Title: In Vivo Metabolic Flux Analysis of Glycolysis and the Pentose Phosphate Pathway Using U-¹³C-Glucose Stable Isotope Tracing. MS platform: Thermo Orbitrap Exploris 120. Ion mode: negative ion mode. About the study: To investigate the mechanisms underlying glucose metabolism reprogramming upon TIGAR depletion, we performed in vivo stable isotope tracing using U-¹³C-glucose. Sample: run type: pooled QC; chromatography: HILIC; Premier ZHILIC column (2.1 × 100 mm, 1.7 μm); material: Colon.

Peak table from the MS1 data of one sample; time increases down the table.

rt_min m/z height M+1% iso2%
0.07 114.9341 6.5e5 - -
0.07 135.0452 1.8e5 - -
0.08 118.9269 3.7e5 - -
0.14 136.8916 5.4e5 - -
0.17 89.0244 3.0e5 - -
0.21 117.9289 1.2e6 - -
0.21 114.9341 6.3e5 - -
0.27 93.0206 2.0e5 - -
0.33 915.5980 8.5e5 59 -
0.34 117.9287 1.7e6 - -
0.34 407.2954 1.2e6 - -
0.34 661.4390 9.9e5 - -
0.34 655.4211 9.4e5 - -
0.34 114.9340 7.0e5 - -
0.34 659.1651 6.4e5 - -
0.34 723.1782 4.3e5 - -
0.34 445.3689 3.7e5 - -
0.34 787.1898 2.8e5 - -
0.34 249.1495 2.0e5 - -
0.34 266.1513 1.8e5 - -
0.34 180.8420 1.7e5 - -
0.35 443.2473 1.6e6 32 -
0.35 165.0408 1.6e6 - -
0.35 149.0095 1.1e6 - -
0.35 285.2222 7.4e5 - -
0.35 118.9269 5.3e5 - -
0.35 595.1534 5.2e5 - -
0.35 389.2908 4.5e5 - -
0.35 871.5432 4.4e5 - -
0.35 407.2472 4.1e5 - -
0.35 236.1054 2.0e5 - -
0.35 93.0204 1.5e6 - -
0.35 434.2657 1.4e6 - -
0.35 463.2887 1.2e6 - -
0.35 299.0262 1.2e6 - -
0.35 477.1950 1.1e6 47 -
0.35 313.0786 8.0e5 - -
0.35 453.1947 6.7e5 - -
0.35 96.1677 5.9e5 - -
0.35 723.5926 4.3e5 - -
0.35 219.1753 3.6e5 - -
0.35 144.0315 3.1e5 - -
0.35 448.0648 2.6e5 - -
0.36 250.1447 1.6e6 - -
0.36 301.1659 1.3e6 - -
0.36 277.1659 1.0e6 - -
0.36 180.0315 9.2e5 - -
0.36 73.0295 6.4e5 - -
0.36 795.5163 1.6e6 - -
0.36 297.2802 1.5e6 - -
0.36 361.3116 1.1e6 - -
0.36 365.3422 9.8e5 - -
0.37 864.5736 1.7e6 - -
0.37 771.5157 1.5e6 - -
0.37 225.0075 1.2e6 - -
0.38 428.1602 1.7e6 - -
0.38 70.3126 1.2e6 - -
0.38 280.2466 1.8e6 - -
0.38 606.7727 1.6e6 - -
0.38 746.5111 1.6e6 - -
0.39 868.6047 1.3e6 - -
0.40 381.1737 1.6e6 - -
0.40 818.5886 1.7e6 - -
0.40 814.5587 1.3e6 - -
0.41 433.2724 9.9e5 - -
0.42 390.2680 1.8e6 - -
0.42 272.2311 1.4e6 - -
0.42 451.2827 1.3e6 - -
0.42 239.2015 1.2e6 - -
0.42 790.5588 1.0e6 - -
0.42 345.2434 8.2e5 - -
0.43 343.2276 1.6e6 - -
0.43 384.9714 1.0e6 - -
0.44 213.1860 1.4e6 - -
0.44 337.2373 9.1e5 - -
0.44 216.8537 6.2e5 - -
0.44 456.1933 4.3e5 - -
0.45 410.2753 1.0e6 - -
0.46 249.1531 1.7e6 - -
0.46 197.1546 1.5e6 - -
0.46 285.2432 1.3e6 - -
0.46 761.5809 1.2e6 42 -
0.46 281.2120 1.2e6 - -
0.46 361.2369 1.1e6 - -
0.46 267.1965 1.1e6 - -
0.46 630.3404 9.6e5 54 -
0.46 277.1446 6.1e5 - -
0.46 508.3038 5.9e5 - -
0.46 865.5780 5.2e5 - -
0.46 485.3266 4.4e5 - -
0.46 185.1547 1.3e6 - -
0.47 248.1326 1.6e6 - -
0.47 183.0046 5.5e5 - -
0.47 810.5277 5.4e5 - -
0.47 275.1434 4.3e5 - -
0.48 759.5642 3.5e5 - -
0.48 199.0070 9.5e5 - -
0.48 311.2228 9.3e5 - -
0.48 321.0440 6.4e5 - -
0.48 214.1448 4.7e5 - -
0.48 335.2229 4.5e5 - -
0.49 313.2384 1.5e6 - -
0.49 506.2891 1.4e6 21 -
0.49 243.1965 8.7e5 - -
0.49 135.0452 7.7e5 - -
0.49 636.4240 7.1e5 44 -
0.49 556.3038 6.2e5 - -
0.49 638.4394 5.9e5 - -
0.49 195.1390 5.2e5 - -
0.49 227.1652 4.8e5 - -
0.49 183.1390 4.7e5 - -
0.49 433.3324 3.6e5 - -
0.49 328.2128 3.0e5 - -
0.49 535.3048 3.0e5 - -
0.49 220.1469 3.0e5 - -
0.49 151.0401 3.0e5 - -
0.49 227.0045 2.9e5 - -
0.49 804.6128 2.7e5 - -
0.49 472.2187 2.2e5 - -
0.49 221.1547 1.4e6 18 -
0.49 70.0298 1.4e6 - -
0.49 469.2962 7.5e5 47 -
0.49 226.0069 5.2e5 - -
0.49 640.2918 4.4e5 - -
0.49 201.0230 4.3e5 - -
0.49 265.1810 3.7e5 - -
0.49 585.3555 3.4e5 - -
0.49 315.1966 3.4e5 - -
0.49 98.9490 3.2e5 - -
0.49 234.1169 3.2e5 - -
0.49 396.2180 3.0e5 - -
0.49 99.0088 2.3e5 - -
0.49 217.0030 2.2e5 - -
0.50 538.3532 1.0e6 28 -
0.50 609.3962 7.3e5 - -
0.50 315.2540 7.2e5 - -
0.50 309.1709 6.5e5 - -
0.50 559.3034 6.0e5 - -
0.50 480.2734 5.3e5 - -
0.50 301.0155 4.3e5 - -
0.50 260.1437 3.9e5 - -
0.50 437.2675 3.7e5 - -
0.50 778.5965 2.8e5 - -
0.50 193.1233 2.7e5 - -
0.50 824.5803 2.0e5 - -
0.51 606.3777 1.6e6 32 -
0.51 165.9790 1.1e6 - -
0.51 368.1051 4.5e5 - -
0.51 558.2908 4.2e5 - -
0.51 634.4079 2.5e5 - -
0.52 414.2132 9.4e5 - -
0.52 300.1024 8.1e5 - -
0.52 169.1233 5.8e5 - -
0.52 596.3934 5.0e5 - -
0.52 584.3574 4.6e5 - -
0.52 107.0501 1.6e6 - -
0.52 604.3618 1.4e6 28 -
0.52 457.3329 1.3e6 29 -
0.52 883.5334 1.2e6 62 -
0.52 203.0019 9.4e5 - -
0.52 352.2210 8.6e5 - -
0.52 269.1395 8.4e5 - -
0.52 834.5268 7.6e5 - -
0.52 553.2772 6.5e5 - -
0.52 504.2725 6.1e5 - -
0.52 610.4076 5.6e5 36 -
0.52 881.5169 3.8e5 - -
0.52 237.1496 3.8e5 - -
0.52 557.3231 3.6e5 - -
0.52 636.3481 3.4e5 - -
0.52 627.3493 2.8e5 - -
0.52 776.5802 2.6e5 - -
0.53 215.1652 1.5e6 - -
0.53 220.1012 1.3e6 - -
0.53 557.2870 1.2e6 - -
0.53 473.3276 1.1e6 36 -
0.53 497.2881 9.2e5 - -
0.53 630.3771 6.5e5 27 -
0.53 526.2570 3.8e5 - -
0.53 501.3007 3.5e5 - -
0.53 114.9492 3.3e5 - -
0.53 811.5325 3.1e5 - -
0.53 594.3772 2.9e5 - -
0.53 216.0818 2.4e5 - -
0.54 858.5214 1.1e6 82 -
0.54 563.3466 1.0e6 - -
0.54 533.2886 9.3e5 41 -
0.54 297.1345 6.1e5 - -
0.54 121.0156 4.1e5 - -
0.54 92.0128 2.8e5 - -
0.54 558.3324 2.7e5 - -
0.54 109.0156 2.6e5 - -
0.54 481.2573 9.2e5 - -
0.54 409.2363 7.4e5 - -
0.54 1049.6778 6.6e5 - -
0.54 285.2071 6.2e5 - -
0.54 835.5322 6.2e5 48 -
0.55 540.3676 1.5e6 28 -
0.55 509.3435 1.5e6 - -
0.55 450.2987 1.0e6 25 -
